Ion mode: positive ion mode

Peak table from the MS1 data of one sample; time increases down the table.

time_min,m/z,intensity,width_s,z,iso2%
16.05,543.365,1.0e2,5,-,-
16.05,779.430,8.5e1,5,-,-
16.05,739.390,8.5e1,6,-,-
16.05,795.523,6.5e1,3,-,-
16.06,754.522,7.2e1,4,-,-
16.07,647.389,6.1e1,5,-,-
16.07,624.285,5.1e1,4,-,-
16.08,503.344,1.2e2,2,-,-
16.08,821.488,9.8e1,4,-,-
16.08,730.496,7.4e1,8,-,-
16.08,824.529,6.8e1,4,-,-
16.08,313.265,5.5e1,6,-,-
16.08,383.365,5.4e1,13,-,-
16.08,587.455,9.0e1,4,-,-
16.08,620.260,8.3e1,13,-,-
16.08,650.431,6.7e1,9,-,-
16.08,804.496,6.7e1,3,-,-
16.08,190.957,4.9e1,10,-,-
16.09,102.127,9.5e1,53,-,-
16.09,584.408,8.6e1,7,-,-
16.09,754.501,7.3e1,6,-,-
16.09,633.408,6.0e1,8,-,-
16.10,608.284,6.7e1,3,-,-
16.10,823.498,5.3e1,7,-,-
16.11,798.526,4.9e1,7,-,-
16.12,817.474,1.3e2,5,-,-
16.12,600.408,8.9e1,3,-,-
16.12,737.411,8.5e1,7,1,-
16.12,921.595,6.6e1,4,-,-
16.12,650.424,6.0e1,9,-,-
16.12,616.425,5.1e1,4,-,-
16.13,641.474,1.1e2,5,-,-
16.13,777.433,7.7e1,5,-,-
16.13,772.466,7.5e1,3,1,-
16.14,859.490,1.8e2,5,1,-
16.14,866.586,1.0e2,3,1,-
16.14,381.246,7.6e1,7,-,-
16.14,634.440,5.5e1,4,-,-
16.14,771.418,6.4e1,3,-,-
16.14,642.492,6.1e1,5,-,-
16.15,451.275,5.1e1,5,-,-
16.15,557.401,4.8e1,9,-,-
16.16,519.394,7.5e1,8,-,-
16.16,654.288,4.8e1,4,-,-
16.17,600.412,1.2e2,7,-,-
16.17,721.440,1.2e2,8,1,-
16.17,690.449,6.1e1,8,-,-
16.17,383.359,6.0e1,15,-,-
16.17,712.442,5.3e1,8,-,-
16.18,587.458,8.8e1,6,1,-
16.18,317.205,7.5e1,10,-,-
16.18,672.419,6.3e1,13,-,-
16.18,315.192,5.3e1,5,-,-
16.19,601.421,1.5e2,6,-,-
16.19,937.589,1.1e2,4,-,-
16.19,637.258,8.0e1,10,-,-
16.19,714.460,7.4e1,14,1,-
16.19,789.509,7.3e1,4,-,-
16.19,581.404,6.0e1,13,-,-
16.19,103.957,5.9e1,70,-,-
16.19,535.388,5.5e1,5,2,-
16.19,537.864,4.9e1,5,-,-
16.19,826.558,1.1e2,5,1,-
16.19,584.416,1.0e2,2,-,-
16.19,567.416,6.3e1,4,-,-
16.19,367.261,5.1e1,3,-,-
16.19,832.517,5.1e1,4,-,-
16.19,535.381,5.0e1,5,-,-
16.19,149.020,4.9e1,5,-,-
16.20,585.429,8.5e1,4,1,-
16.20,570.497,5.5e1,7,1,-
16.20,784.561,4.8e1,5,-,-
16.21,106.906,8.4e1,58,-,-
16.21,513.373,5.4e1,6,2,-
16.21,391.277,4.9e1,6,-,-
16.22,831.508,9.2e1,5,-,-
16.23,102.074,6.0e1,21,-,-
16.24,716.558,1.1e2,2,-,-
16.24,516.351,5.2e1,3,-,-
16.26,607.668,6.7e1,8,-,-
16.27,701.278,2.0e2,9,1,-
16.27,643.282,7.8e1,3,-,-
16.27,707.286,6.5e1,7,-,-
16.27,925.641,4.8e1,8,1,-
16.27,257.125,4.8e1,10,-,-
16.28,1251.528,7.6e1,6,1,-
16.28,677.257,6.7e1,3,-,-
16.28,670.262,5.5e1,3,-,-
16.29,1245.552,1.3e2,7,1,-
16.29,659.279,7.3e1,6,-,-
16.29,740.276,6.0e1,6,-,-
16.29,1819.851,5.4e1,5,-,-
16.30,1262.556,1.0e2,7,1,-
16.30,691.287,9.3e1,7,-,-
16.30,1279.551,8.6e1,5,1,-
16.30,751.162,7.5e1,7,-,-
16.30,613.952,6.8e1,6,1,-
16.30,614.445,6.7e1,6,2,-
16.30,1248.579,5.5e1,4,1,-
16.30,664.310,1.9e2,7,-,-
16.30,613.249,1.8e2,6,2,-
16.30,678.281,1.6e2,4,-,-
16.30,595.254,1.2e2,10,-,-
16.30,714.297,9.9e1,7,-,-
16.30,1227.539,7.0e1,7,1,-
16.31,696.294,1.7e2,7,-,-
16.31,662.294,1.4e2,7,-,-
16.31,611.364,1.2e2,6,-,-
16.31,679.295,1.0e2,5,-,-
16.31,728.291,9.8e1,4,1,51
16.31,596.254,7.5e1,7,-,-
16.31,716.321,6.2e1,4,-,-
16.31,744.287,5.9e1,7,-,-
16.31,1244.552,5.0e1,7,-,-
16.32,665.313,1.8e2,4,-,-
16.32,680.301,1.8e2,6,1,-
16.32,698.307,1.2e2,7,-,-
16.32,710.292,1.2e2,4,-,-
16.32,682.314,1.2e2,7,-,-
16.32,663.297,1.0e2,6,-,-
16.32,711.284,8.6e1,6,-,-
16.32,741.272,7.9e1,7,1,-
16.32,686.280,7.1e1,9,-,-
16.32,693.288,6.4e1,3,-,-
16.32,1244.528,5.0e1,5,-,-
16.32,718.276,4.8e1,5,-,-
16.32,740.292,4.8e1,5,-,-
16.33,642.296,1.9e2,6,1,-
16.33,1229.558,1.9e2,7,1,-
16.33,1257.556,1.9e2,7,1,49
16.33,654.272,1.8e2,10,-,-
16.33,683.273,1.5e2,9,1,-
16.33,610.877,1.5e2,9,-,-
16.33,713.284,1.3e2,8,-,-
16.33,666.315,1.3e2,7,-,-
16.33,1261.549,1.1e2,7,-,-
16.33,728.282,1.0e2,8,1,-
16.33,1247.563,8.3e1,6,-,-
16.33,626.286,6.7e1,6,-,-
16.33,721.269,6.7e1,9,-,-
16.33,881.608,5.8e1,5,1,-
16.33,749.160,5.7e1,5,-,-
16.33,745.283,4.8e1,4,-,-
16.34,690.281,1.9e2,8,-,-
16.34,705.272,1.6e2,9,-,-
16.34,717.282,9.1e1,4,-,-
16.34,697.300,7.4e1,7,-,-
16.34,626.277,6.8e1,7,-,-
16.35,687.275,1.5e2,7,1,-
16.35,627.274,5.1e1,11,-,-
16.36,685.279,1.6e2,10,-,-
16.36,703.272,7.6e1,9,-,-
16.36,670.272,5.8e1,8,-,-
16.37,832.627,1.2e2,5,1,-
16.38,947.506,1.4e2,6,1,24
16.38,876.658,7.2e1,4,-,-
16.38,1211.541,6.2e1,8,-,-
16.38,954.602,5.6e1,5,1,-
16.38,952.594,4.9e1,2,-,-
16.39,335.254,1.4e2,5,-,-
16.39,307.221,1.1e2,5,-,-
16.39,541.389,8.6e1,3,1,-
16.39,1015.454,5.3e1,6,1,102
16.40,788.605,1.5e2,5,1,13
16.40,604.261,6.0e1,4,-,-
16.40,781.554,5.8e1,7,-,-
16.41,826.560,1.0e2,4,-,-
16.41,900.519,9.6e1,5,-,-
16.41,716.561,7.6e1,10,-,-
16.41,501.352,7.3e1,5,1,-
16.41,860.499,6.5e1,7,-,-
16.41,905.484,6.3e1,4,-,-
16.41,461.322,5.9e1,6,-,-
16.41,793.551,5.9e1,4,-,-
16.41,969.561,9.4e1,7,1,-
16.41,827.573,5.8e1,6,-,-
16.41,554.510,5.0e1,4,-,-
16.41,630.268,4.9e1,8,-,-
16.42,507.401,6.9e1,5,-,-
16.42,860.487,6.2e1,6,-,-
16.43,744.578,1.5e2,7,1,-
16.43,964.615,1.5e2,6,1,23
16.43,780.549,1.1e2,10,-,-
16.44,969.569,8.8e1,6,1,-
16.45,749.522,1.2e2,6,-,-
16.45,588.459,8.0e1,5,-,-
16.46,589.475,9.4e1,8,1,-
16.46,588.467,7.6e1,4,-,-
16.47,700.549,1.5e2,6,1,-
16.47,808.547,5.0e1,3,1,-
16.48,103.956,6.1e1,36,-,-
16.49,629.268,8.9e1,4,-,-
16.50,106.906,8.9e1,36,-,-
16.50,144.982,8.1e1,37,-,-
16.51,656.526,1.3e2,6,1,-
16.52,579.253,1.9e2,3,-,-
16.52,614.476,7.4e1,4,-,-
16.52,775.529,5.5e1,4,1,-
16.52,324.322,5.3e1,5,-,-
16.53,612.501,1.4e2,5,-,-
16.53,787.491,8.0e1,3,1,-
16.54,613.488,1.6e2,5,1,18
16.54,782.540,5.2e1,3,-,-
16.54,617.451,4.9e1,6,-,-
16.55,637.282,9.7e1,3,-,-
16.56,587.468,5.0e1,6,-,-
16.57,762.511,8.2e1,5,-,-
16.57,568.474,1.1e2,6,-,-
16.57,108.906,9.4e1,34,-,-
16.57,437.139,7.2e1,7,-,-
16.58,437.145,7.1e1,8,-,-
16.58,653.289,6.3e1,4,-,-
16.59,637.290,1.0e2,4,-,-
16.59,524.446,8.7e1,6,-,-
16.59,435.148,7.7e1,3,-,-
16.59,102.074,7.3e1,19,-,-
16.60,612.477,8.0e1,3,-,-
16.61,611.465,7.1e1,5,-,-
16.63,814.559,1.5e2,3,1,-
16.63,819.521,5.8e1,3,1,-
16.64,377.211,1.3e2,6,-,-
16.64,655.263,6.5e1,9,-,-
16.65,750.510,1.3e2,4,1,21
16.66,279.154,1.5e2,5,-,-
16.66,571.431,1.3e2,4,1,-
16.66,751.524,6.3e1,4,-,-
16.67,167.033,1.0e2,4,-,-
16.68,803.571,6.9e1,3,-,-
16.68,840.577,6.2e1,5,1,-
16.69,802.558,1.2e2,4,-,-
16.69,129.054,6.9e1,5,1,-
16.70,259.187,8.5e1,6,-,-
16.76,639.274,6.0e1,11,-,-
16.83,102.073,5.7e1,11,-,-
16.88,559.427,1.2e2,4,-,-
16.89,738.506,1.6e2,3,-,-
16.90,589.477,9.8e1,6,1,-
16.91,610.184,5.1e1,5,-,-
16.93,698.441,1.5e2,2,1,-
16.93,541.386,1.3e2,3,-,-
16.93,658.409,9.8e1,3,-,-
16.93,720.410,7.9e1,2,-,-
16.94,771.489,7.4e1,2,-,-
16.95,854.401,1.8e2,8,-,-
16.95,501.352,1.3e2,9,-,-
16.95,778.540,1.0e2,9,-,-
16.95,926.586,5.8e1,3,-,-
16.96,831.566,1.3e2,5,1,15
16.96,729.485,1.1e2,6,1,-
16.96,847.560,1.1e2,6,-,-
16.96,848.577,1.3e2,5,-,-
16.97,834.568,1.3e2,5,1,-
16.97,469.273,4.9e1,5,-,-
16.98,308.226,1.3e2,6,-,-
16.98,337.266,6.8e1,8,-,-
16.99,826.540,1.1e2,6,1,30
16.99,475.336,6.1e1,5,-,-
16.99,926.571,4.9e1,4,1,-
17.00,788.522,2.0e2,7,1,-
17.00,1084.832,1.6e2,5,1,34
17.00,1085.829,1.3e2,3,1,-
17.00,729.493,9.3e1,5,-,-
17.00,747.501,8.8e1,8,-,-
17.00,583.435,7.0e1,4,-,-
17.01,856.397,1.8e2,4,-,-
17.01,583.425,6.4e1,6,-,-
17.01,779.546,5.4e1,7,-,-
17.01,321.313,1.4e2,3,1,-
17.01,338.782,8.7e1,3,-,-
17.01,787.466,7.0e1,4,-,-
17.02,542.385,5.4e1,8,1,-
17.03,810.525,7.4e1,5,-,-
17.03,391.282,7.1e1,5,-,-
17.03,743.434,6.2e1,5,-,-
17.03,703.410,5.6e1,3,-,-
17.03,663.384,4.9e1,4,-,-
17.04,738.471,1.7e2,4,1,16
17.04,698.442,1.1e2,4,-,-
17.04,658.410,9.6e1,4,1,-
17.04,720.408,7.6e1,5,-,-
17.04,228.191,6.3e1,4,-,-
17.05,952.594,7.8e1,7,-,-
17.05,610.182,6.0e1,4,1,-
17.11,517.292,1.5e2,10,1,104
17.11,569.416,7.5e1,6,-,-
17.11,929.574,6.2e1,5,-,-
17.11,596.469,4.9e1,12,-,-
17.12,569.422,7.3e1,5,1,-
17.12,489.356,5.6e1,5,-,-
17.13,595.465,1.2e2,14,-,-
17.13,1045.495,6.1e1,5,-,-
17.13,639.275,5.9e1,18,1,-
17.14,391.279,1.3e2,8,-,-
17.14,980.627,6.2e1,13,-,-
17.14,888.519,5.8e1,5,-,-
17.15,621.265,8.4e1,6,1,-
17.15,855.404,8.2e1,7,-,-
17.15,792.557,6.8e1,5,-,-
17.15,142.096,6.5e1,16,-,-
17.15,982.626,6.3e1,4,-,-
17.15,785.462,4.9e1,7,-,-
17.16,102.074,8.0e1,15,-,-
17.16,533.499,5.8e1,4,-,-
17.16,109.101,5.2e1,3,-,-
17.16,324.319,5.0e1,4,-,-
17.16,651.278,4.9e1,31,-,-
17.17,111.116,1.3e2,4,-,-
17.17,125.131,6.7e1,3,-,-
17.17,371.312,6.6e1,6,1,-
17.17,982.647,5.5e1,9,-,-
17.18,975.536,1.1e2,16,1,-
17.18,419.310,1.1e2,6,1,-
17.18,1045.482,7.9e1,12,-,-
17.18,267.265,6.1e1,4,-,-
17.19,1043.482,6.9e1,17,1,-
17.22,106.906,1.0e2,47,-,-
17.22,517.299,7.8e1,5,-,-
17.22,188.956,5.1e1,9,-,-
17.24,337.268,4.8e1,4,-,-
17.25,621.270,5.0e1,7,-,-
17.26,529.382,7.3e1,17,-,-
17.28,929.559,8.0e1,8,-,-
17.28,888.528,7.9e1,16,-,-
17.28,102.071,5.1e1,4,-,-
17.29,569.418,8.0e1,14,-,-
17.29,929.569,6.3e1,11,-,-
17.30,888.518,7.5e1,5,-,-
17.32,928.562,1.4e2,21,-,-
17.34,108.906,9.3e1,48,-,-
17.35,948.705,5.1e1,5,1,-
17.36,848.494,8.2e1,14,-,-
17.36,391.275,4.9e1,4,1,-
17.37,764.533,1.3e2,7,1,-
17.37,904.681,5.8e1,5,1,-
17.39,663.445,1.3e2,7,1,-
17.39,860.660,7.2e1,6,1,-
17.40,763.513,8.4e1,5,-,-
17.40,489.353,5.2e1,5,-,-
17.41,547.517,1.0e2,4,1,-
17.41,816.633,8.9e1,3,1,-
17.42,772.608,7.5e1,4,-,-
17.43,700.455,7.8e1,4,1,-
17.43,503.360,6.4e1,4,-,-
17.43,722.422,5.3e1,4,-,-
17.43,833.578,5.1e1,3,1,-
17.43,720.409,5.0e1,4,-,-
17.43,463.332,4.9e1,4,-,-
17.43,609.300,4.8e1,10,-,-
17.44,787.470,1.8e2,4,1,25
17.44,309.235,1.8e2,3,-,-
17.44,855.417,1.7e2,4,1,109
17.44,740.485,1.0e2,3,1,-
17.44,660.422,6.2e1,4,-,-
17.44,503.366,6.1e1,5,-,-
17.44,543.394,5.7e1,6,1,-
17.45,698.445,1.1e2,4,1,-
17.45,501.348,6.1e1,5,1,-
17.45,658.408,4.8e1,5,-,-
17.45,307.221,8.9e1,3,-,-
17.45,337.268,8.4e1,6,-,-
17.46,728.576,1.1e2,4,-,-
17.48,684.554,7.6e1,3,-,-
17.49,813.486,1.8e2,5,1,-
17.49,757.517,8.3e1,4,1,16
17.49,673.427,5.4e1,5,1,-
17.49,860.603,4.8e1,3,-,-
17.50,818.570,1.8e2,4,1,-
17.50,838.560,5.8e1,4,1,-
17.50,731.453,5.6e1,4,1,-
17.51,569.415,1.5e2,4,1,21
17.51,529.383,1.5e2,5,1,20
17.51,489.352,1.3e2,4,1,-
17.51,633.390,6.0e1,5,1,-
17.51,530.393,5.6e1,6,1,-
17.51,713.460,5.4e1,3,-,-
17.51,726.469,1.3e2,7,-,-
17.51,691.404,5.3e1,5,-,-
17.52,686.436,9.2e1,6,1,-
17.52,748.443,7.2e1,5,1,-
17.52,640.528,5.9e1,4,-,-
17.53,766.514,2.0e2,4,1,-
17.56,888.529,6.5e1,5,-,-
17.56,848.489,6.2e1,9,-,-
17.58,182.187,1.1e2,4,1,-
17.59,342.260,7.8e1,5,-,-
17.60,103.956,1.4e2,10,-,-
17.60,146.979,1.1e2,5,-,-
17.60,102.090,8.7e1,8,-,-
17.60,928.561,8.4e1,15,-,-
17.61,105.954,6.0e1,11,-,-
17.63,975.547,4.9e1,10,1,-
17.64,606.278,1.6e2,16,-,-
17.65,888.517,6.4e1,8,-,-
17.67,888.532,6.5e1,5,-,-
17.72,429.367,1.8e2,4,1,-
17.72,848.498,6.8e1,8,-,-
17.72,888.520,5.2e1,4,1,-
17.81,952.513,1.9e2,2,-,-
17.81,650.427,1.4e2,3,-,-
17.81,1045.490,8.8e1,3,-,-
